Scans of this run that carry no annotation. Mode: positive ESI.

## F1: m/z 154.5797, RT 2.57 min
  79.0535 527
  85.0434 832
  95.0518 432
  99.0411 263
  103.0327 1000
  105.0557 305
  116.0526 316
  122.9951 189
  125.0588 347
  131.9699 284
  144.0663 221
  146.0779 558
  147.0792 390

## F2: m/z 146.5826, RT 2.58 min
  86.0966 741
  87.0405 417
  90.9471 204
  116.0531 306
  117.0579 222
  119.0865 278
  132.0974 491
  138.0081 361
  142.0723 370
  143.0794 500
  144.0688 1000
  145.0490 352

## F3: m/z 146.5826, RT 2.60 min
  86.0955 525
  87.1042 215
  111.0012 138
  116.0494 287
  117.0403 193
  117.0574 309
  118.0675 210
  127.0205 199
  133.0621 309
  136.0080 271
  143.0591 160
  144.0669 1000

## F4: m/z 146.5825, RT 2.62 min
  86.0966 383
  103.0297 1000
  116.0517 133
  117.0596 372
  127.0399 167
  128.0501 239
  133.0700 183
  134.9937 172
  136.0066 128
  143.0611 167
  144.0455 122
  144.0659 389

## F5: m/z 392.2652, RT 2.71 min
  79.0531 74
  83.0498 469
  84.0526 76
  85.0658 65
  109.0645 37
  113.0637 43
  115.0771 62
  123.1159 42
  133.0890 63
  149.0238 61
  163.0764 47
  173.0770 41
  193.0486 69
  193.1197 47
  195.1412 42
  225.1549 41
  312.2120 68
  313.2169 1000
  313.7193 292
  314.2195 96
  357.2055 54
  390.2388 68

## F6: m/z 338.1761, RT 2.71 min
  107.0526 59
  121.0672 56
  127.0555 57
  129.0705 83
  161.0954 65
  169.0715 38
  172.0739 42
  177.0668 53
  179.0361 65
  184.0776 42
  191.0330 41
  200.0703 381
  201.0786 1000
  202.0832 91
  205.0521 40
  211.0894 42
  247.1001 122
  249.0955 79
  254.0782 51
  274.2209 70
  336.1890 130
  336.2520 56

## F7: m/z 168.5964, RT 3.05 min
  86.0975 581
  112.1124 1000
  114.1234 484
  128.0483 613
  143.0742 548
  151.1109 548
  153.0195 371
  153.0723 532
  160.0919 742
  163.9662 387
  166.0280 500
  167.0759 274

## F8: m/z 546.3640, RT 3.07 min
  83.0500 420
  116.0692 110
  121.0979 125
  133.0923 155
  141.0706 191
  145.1040 138
  158.1198 239
  209.1157 124
  211.1360 119
  304.2119 511
  304.7132 305
  349.2053 130
  375.2634 1000
  375.7671 427
  376.2693 214
  383.2639 969
  383.7633 267
  416.3006 125
  434.3135 374
  462.3062 132
  543.3308 185
  544.3416 158

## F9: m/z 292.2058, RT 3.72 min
  93.0702 49
  105.0437 39
  115.0536 82
  121.1002 57
  135.0796 25
  141.0703 1000
  142.0726 109
  275.2017 30
  277.2187 25
  292.2050 151

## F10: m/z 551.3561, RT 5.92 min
  89.0607 44
  95.0871 87
  171.1138 40
  231.0993 51
  276.1597 53
  283.2415 82
  336.1852 50
  390.1832 49
  391.1953 42
  420.2333 38
  422.2415 36
  431.3202 38
  433.2041 50
  491.3311 95
  493.2602 35
  494.2668 40
  521.2510 73
  533.2435 42
  548.3186 51
  549.2449 356
  549.3748 207
  551.3560 1000

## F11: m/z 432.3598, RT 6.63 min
  95.0872 25
  109.1013 20
  121.0635 39
  122.0726 37
  123.0819 49
  124.0833 26
  135.0816 40
  138.0521 20
  150.0686 128
  151.0758 658
  152.0792 79
  164.0842 25
  175.0749 23
  177.0885 28
  191.1069 141
  192.1117 22
  205.1156 23
  413.3449 45
  414.3507 1000
  415.3514 238
  416.3520 47
  432.3635 33

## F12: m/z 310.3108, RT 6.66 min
  81.0685 103
  93.0677 74
  95.0878 133
  97.0972 94
  125.0943 55
  128.1070 153
  133.0876 114
  139.1093 44
  156.1424 109
  170.1561 46
  181.1573 50
  187.1448 44
  192.0965 53
  198.1877 76
  223.1702 46
  226.2169 63
  240.2258 50
  273.1859 46
  275.2758 90
  293.2884 216
  308.2603 103
  310.3123 1000

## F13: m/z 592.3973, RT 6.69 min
  122.0745 21
  123.0802 34
  150.0678 150
  151.0751 570
  152.0804 101
  164.0839 22
  191.1054 108
  416.3648 1000
  417.3666 260
  418.3705 46

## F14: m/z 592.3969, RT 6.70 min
  95.0854 21
  122.0710 33
  150.0670 82
  151.0751 302
  152.0793 45
  162.0733 42
  164.0799 20
  165.0934 35
  191.1055 58
  311.2895 42
  416.3645 1000
  417.3670 248
  418.3705 25

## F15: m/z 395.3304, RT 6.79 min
  109.1020 173
  125.1302 285
  132.1013 321
  143.0864 150
  155.0962 186
  157.1011 140
  160.1183 130
  165.0722 150
  171.1194 145
  199.1565 160
  211.1481 242
  225.1693 224
  251.1803 163
  253.1967 171
  254.2003 140
  269.1890 293
  270.1973 132
  271.2037 135
  375.3036 237
  377.3293 171
  393.3192 282
  395.3344 1000

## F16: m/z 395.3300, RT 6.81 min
  79.0577 251
  86.0946 312
  95.0861 558
  105.0683 361
  107.0854 524
  109.0989 333
  125.1328 536
  133.1019 262
  146.1017 262
  147.1154 699
  149.0989 596
  155.0840 301
  157.0999 590
  203.1896 306
  221.1370 295
  269.1825 481
  272.2057 328
  337.2843 290
  375.3080 656
  377.3180 618
  393.3205 650
  395.3293 1000

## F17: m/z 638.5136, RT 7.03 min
  89.0578 37
  117.0692 42
  133.0856 59
  139.1230 34
  223.1439 96
  269.1484 79
  301.2215 39
  311.2897 94
  335.2035 30
  339.3258 1000
  340.3276 242
  353.2018 45
  381.2791 38
  465.3319 128
  577.4577 403
  578.4630 99
  621.4865 59
  622.5083 36
  635.4515 53
  635.4990 33
  636.4562 46
  638.5199 133

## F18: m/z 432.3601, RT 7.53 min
  98.9841 1000
  116.9947 102
  151.0749 30
  152.0835 27
  164.0832 86
  189.0913 27
  191.1062 290
  192.1090 27
  414.3492 20
  430.3763 36
  432.3591 92

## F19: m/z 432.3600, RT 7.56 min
  98.9841 1000
  116.9948 102
  151.0741 25
  152.0827 34
  164.0829 93
  189.0909 38
  191.1068 278
  192.1091 29
  414.3497 22
  430.3784 32
  432.3610 107

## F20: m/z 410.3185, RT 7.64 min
  79.0515 94
  81.0688 149
  95.0860 144
  97.1001 110
  98.9858 111
  107.0862 186
  109.1028 177
  135.1173 133
  150.0675 188
  151.0746 962
  152.0825 213
  189.0929 299
  191.1045 487
  192.1126 105
  203.1057 269
  205.1206 241
  206.1242 95
  341.2480 116
  408.3027 130
  408.3368 207
  408.3679 139
  410.3178 1000

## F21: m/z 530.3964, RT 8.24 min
  111.1162 24
  119.0864 29
  121.0629 52
  122.0720 39
  136.0882 73
  137.0955 81
  149.0977 42
  152.0830 22
  164.0819 184
  165.0906 890
  166.0958 72
  205.1226 56
  265.1057 211
  266.1079 23
  430.3801 1000
  431.3855 348
  432.3847 56
  513.3944 26

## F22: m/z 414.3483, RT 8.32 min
  76.0405 20
  95.0847 25
  105.0714 19
  107.0494 29
  121.0990 20
  122.0733 31
  123.0810 78
  131.0853 22
  135.0788 25
  150.0675 140
  151.0750 866
  152.0815 88
  164.0829 31
  165.0894 20
  175.0739 22
  177.0898 38
  191.1065 148
  205.1222 67
  215.1788 24
  339.2675 28
  412.3596 38
  414.3485 1000

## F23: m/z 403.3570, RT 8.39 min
  93.0688 77
  95.0874 59
  99.0423 47
  121.1021 30
  137.0610 208
  139.0761 51
  151.0742 180
  155.0672 58
  167.1083 43
  175.0728 67
  187.1476 29
  189.0999 43
  193.1258 52
  197.1270 31
  207.1361 60
  235.1724 60
  246.2241 35
  249.1820 63
  277.2083 34
  401.2806 41
  401.3668 118
  403.3549 1000

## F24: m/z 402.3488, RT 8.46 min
  83.0844 7
  108.0576 10
  109.0641 8
  121.0643 18
  123.0435 6
  124.0504 5
  135.0789 6
  136.0512 73
  137.0594 240
  138.0667 98
  139.0688 5
  149.0601 12
  149.0961 11
  150.0675 31
  151.0760 8
  162.0659 7
  163.0752 23
  177.0906 163
  178.0945 20
  191.1058 13
  402.3487 1000

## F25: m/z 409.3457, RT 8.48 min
  83.0846 109
  95.0860 87
  98.9850 87
  109.1011 129
  131.0493 57
  139.1479 80
  143.0888 69
  150.0462 64
  163.1102 67
  168.0894 75
  173.0955 72
  175.1465 74
  203.1823 67
  210.1362 59
  215.1459 70
  225.1662 60
  233.2302 67
  261.2557 92
  327.3001 74
  401.7648 89
  407.3487 89
  409.3447 1000

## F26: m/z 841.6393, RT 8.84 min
  255.2328 59
  256.2343 28
  257.2431 6
  283.2627 57
  284.2667 36
  285.2734 7
  311.2927 16
  312.2995 8
  416.3702 6
  585.3982 8
  613.4322 10
  837.6866 39
  838.6871 23
  839.6884 6
  841.6381 1000

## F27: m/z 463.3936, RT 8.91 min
  98.9842 1000
  107.0820 25
  109.0996 30
  116.9956 64
  165.0893 31
  166.0823 24
  444.3829 47
  461.3783 67
  461.4235 54
  463.3958 120

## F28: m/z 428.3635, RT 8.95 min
  83.0865 46
  85.1019 26
  97.1017 37
  119.0856 25
  149.0955 29
  165.0903 248
  166.0954 25
  173.0961 26
  177.0908 39
  187.0748 38
  188.0835 38
  189.0918 34
  191.1109 35
  202.0982 28
  203.1064 1000
  204.1105 142
  205.1219 43
  231.1392 68
  369.3482 40
  387.3604 27
  413.3393 28
  428.3602 44

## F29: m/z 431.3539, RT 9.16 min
  81.0699 58
  98.9839 867
  109.1020 84
  116.9946 133
  135.0814 62
  136.0776 60
  137.0949 106
  151.0783 86
  163.1064 80
  164.0854 84
  165.0514 56
  165.0904 1000
  166.0959 114
  167.0692 173
  175.1124 68
  177.0912 146
  193.0858 54
  205.1227 62
  215.1459 54
  428.3891 58
  429.3746 405
  431.3523 249

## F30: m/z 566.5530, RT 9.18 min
  81.0703 28
  109.1008 33
  137.0958 39
  165.0910 1000
  166.0938 95
  177.0927 23
  205.1227 26
  266.2840 77
  282.2776 39
  284.2948 155
  285.2968 35
  302.3044 77
  429.3773 36
  530.5244 27
  548.5388 345
  549.5415 111
  566.5515 186

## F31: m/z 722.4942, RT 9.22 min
  147.1175 56
  251.0487 116
  307.1078 34
  327.0783 281
  328.0832 62
  363.1739 23
  383.1418 223
  384.1440 38
  439.2054 486
  440.2091 143
  495.2682 852
  496.2691 156
  497.2722 44
  551.3299 125
  552.3326 65
  607.3932 283
  608.3971 109
  663.4575 1000
  664.4592 490
  665.4623 125
  685.4387 164
  686.4432 32

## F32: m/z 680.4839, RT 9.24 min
  251.0482 142
  307.1125 79
  311.2941 46
  327.0759 236
  328.0801 87
  383.1423 193
  384.1434 80
  439.2018 383
  440.2032 151
  495.2643 860
  496.2694 198
  497.2707 69
  551.3300 169
  552.3231 32
  607.4016 224
  608.3945 131
  663.4575 1000
  664.4614 330
  664.6411 37
  665.4652 159
  677.4105 66
  678.4313 42

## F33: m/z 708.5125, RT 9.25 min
  131.0502 28
  159.1156 35
  215.1476 28
  251.0483 110
  327.0775 238
  328.0804 114
  383.1406 143
  384.1377 32
  439.2043 271
  440.2158 81
  441.2037 28
  495.2674 1000
  496.2655 229
  551.3246 260
  552.3315 65
  607.3858 241
  608.3972 55
  663.4531 969
  664.4545 331
  665.4619 82
  666.4630 30
  708.5128 134

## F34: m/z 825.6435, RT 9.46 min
  255.2282 6
  283.2616 40
  284.2671 19
  285.2658 6
  311.2985 6
  312.2969 5
  821.6978 19
  822.7004 13
  825.6424 1000

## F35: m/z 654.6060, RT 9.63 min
  81.0709 92
  82.0654 42
  90.0578 48
  93.0687 58
  95.0859 70
  137.1326 41
  165.1657 41
  250.2467 56
  262.2550 414
  263.2498 80
  280.2662 238
  281.2669 44
  298.2680 95
  316.2856 70
  398.3624 43
  415.3471 38
  571.5719 53
  592.5873 38
  618.5905 200
  636.5931 1000
  637.5931 330
  654.6000 348

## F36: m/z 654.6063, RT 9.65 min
  95.0858 31
  121.1024 32
  122.1024 32
  134.0973 55
  137.1343 54
  242.2458 43
  262.2525 142
  280.2627 252
  281.2695 88
  293.2064 31
  298.2745 111
  299.2715 49
  356.3501 66
  398.3684 77
  428.3719 32
  601.5684 33
  618.5756 180
  619.5829 32
  636.5944 1000
  637.5966 352
  638.6133 45
  654.6025 664

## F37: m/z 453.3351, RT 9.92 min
  113.0941 62
  148.1151 55
  174.1008 49
  179.1469 62
  187.0368 1000
  188.0424 71
  200.1405 55
  202.0855 54
  206.0526 72
  206.1749 45
  228.0674 52
  310.7844 45
  315.2772 32
  433.2008 103
  435.3907 54
  450.4011 40
  450.4681 59
  451.2148 128
  451.4026 61
  453.3361 751

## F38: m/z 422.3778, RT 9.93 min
  121.0998 10
  146.1010 43
  158.0971 15
  184.1137 11
  203.0489 14
  226.1557 9
  235.9545 10
  268.2076 102
  281.1761 10
  281.2245 20
  294.2210 65
  294.3180 16
  306.0808 14
  336.2665 22
  353.3188 9
  375.2719 17
  404.4877 17
  420.1916 13
  420.3662 8
  420.6822 12
  420.8329 9
  422.3803 1000

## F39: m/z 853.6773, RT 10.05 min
  283.2618 25
  284.2701 19
  311.2962 26
  312.2990 12
  808.0020 20
  809.0095 6
  849.7283 29
  850.7232 21
  853.6766 1000

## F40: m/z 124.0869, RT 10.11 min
  123.0925 220
  123.9649 42
  124.0865 1000

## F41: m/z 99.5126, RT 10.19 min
  88.0031 107
  92.9473 138
  96.9841 118
  97.0096 1000
  97.0581 48
  98.0066 329

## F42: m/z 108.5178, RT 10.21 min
  78.9913 161
  86.0053 395
  89.0041 185
  95.0117 395
  96.0101 1000
  97.0102 358
  98.0090 827
  106.0124 432
  107.0098 642

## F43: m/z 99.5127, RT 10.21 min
  74.9392 73
  81.9382 89
  87.0037 184
  88.0051 100
  89.0077 126
  92.9486 71
  96.0080 370
  97.0103 1000
  98.0019 126

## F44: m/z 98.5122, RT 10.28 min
  77.9998 100
  87.0050 1000
  90.9488 147
  96.0105 556
  97.0095 211

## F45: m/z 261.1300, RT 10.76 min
  149.9376 43
  164.9010 151
  166.9834 105
  192.9239 54
  193.9142 186
  214.0833 198
  214.9294 124
  229.0445 186
  229.1169 43
  234.8307 93
  234.8730 140
  237.9392 124
  254.9607 124
  261.1313 1000

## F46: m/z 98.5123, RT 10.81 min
  86.0073 296
  86.0721 48
  87.0037 826
  90.9484 111
  95.0127 174
  96.0095 1000

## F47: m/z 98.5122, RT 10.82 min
  86.0097 83
  87.0057 237
  89.5085 112
  96.0102 1000
  98.5096 304

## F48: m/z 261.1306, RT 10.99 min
  151.9749 97
  155.9765 59
  198.9051 94
  200.9111 97
  209.0133 124
  214.8902 70
  214.9326 81
  221.0546 108
  224.8763 43
  225.8828 97
  226.8863 62
  232.9089 73
  245.9189 76
  261.1312 1000

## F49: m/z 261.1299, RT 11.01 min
  81.0705 93
  84.9573 85
  183.0173 79
  188.9241 110
  194.9768 71
  197.9208 88
  215.8964 63
  218.9897 104
  225.9009 49
  226.8913 33
  244.0315 63
  247.8815 68
  261.1303 1000

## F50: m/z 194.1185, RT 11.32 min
  87.0453 781
  120.0810 659
  133.0844 757
  135.0371 464
  151.9386 781
  152.9327 1000
  168.9459 439
  188.9266 732
  192.1013 708

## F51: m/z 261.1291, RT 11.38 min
  154.0662 83
  198.9261 68
  259.1132 101
  261.1310 1000

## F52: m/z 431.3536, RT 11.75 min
  98.9841 518
  105.0704 67
  123.0808 73
  133.0850 67
  137.0587 128
  137.0965 152
  151.0737 128
  161.0583 69
  165.0571 76
  165.0918 910
  166.0931 167
  167.0703 1000
  168.0487 82
  179.0734 209
  205.1186 83
  207.0993 90
  209.1121 69
  291.2991 69
  429.2780 94
  429.3205 126
  429.3842 172
  431.3555 516

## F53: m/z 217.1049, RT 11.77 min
  123.9872 105
  126.0338 34
  196.9147 74
  198.1481 102
  215.2073 96
  217.1039 1000

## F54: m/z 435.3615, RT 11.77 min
  77.0037 21
  98.9842 1000
  116.9948 116
  153.0469 28
  161.0971 35
  168.0755 22
  171.0161 31
  208.1202 24
  209.1166 21
  432.4249 27
  433.3475 42

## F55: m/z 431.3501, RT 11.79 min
  85.1033 91
  98.9844 208
  111.1156 245
  137.0575 128
  137.0938 91
  151.0734 234
  165.0906 907
  167.0681 648
  168.0264 111
  177.1243 93
  177.1682 93
  179.1033 132
  189.0893 141
  191.1059 139
  203.1098 167
  291.1920 104
  361.2798 130
  403.3531 108
  413.3299 102
  429.3677 306
  429.4264 121
  431.3500 1000

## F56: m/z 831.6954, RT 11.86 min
  283.2627 959
  284.2679 189
  311.2940 1000
  312.2980 214
  313.2989 33
  668.6566 26

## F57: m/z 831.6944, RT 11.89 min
  283.2638 1000
  284.2671 184
  311.2939 986
  312.2970 237
  313.2956 24

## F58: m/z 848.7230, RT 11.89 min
  117.0926 27
  248.9131 24
  283.2634 1000
  284.2661 184
  285.2712 26
  311.2952 838
  312.2973 146
  543.9575 21
  807.9962 161
  809.0049 41
  848.7209 517

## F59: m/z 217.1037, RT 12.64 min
  92.8988 101
  94.8972 66
  142.9633 162
  162.0741 136
  169.9894 72
  192.9142 75
  210.9124 55
  215.0903 101
  217.1059 1000

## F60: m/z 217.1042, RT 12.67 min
  129.9734 70
  133.9252 125
  133.9766 96
  151.8821 70
  151.9379 90
  153.9321 104
  169.9233 101
  174.9475 61
  186.9355 90
  217.1036 1000

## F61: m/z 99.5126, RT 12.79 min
  79.0022 87
  87.0064 74
  89.0016 172
  90.0857 25
  96.0071 64
  96.9757 47
  97.0110 1000
  98.0061 161

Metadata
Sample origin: Homo sapiens
MS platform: maXis
Material: feces (swab extract)
Extract: 90% ethanol
Title: AMG 500 09202016
Tags: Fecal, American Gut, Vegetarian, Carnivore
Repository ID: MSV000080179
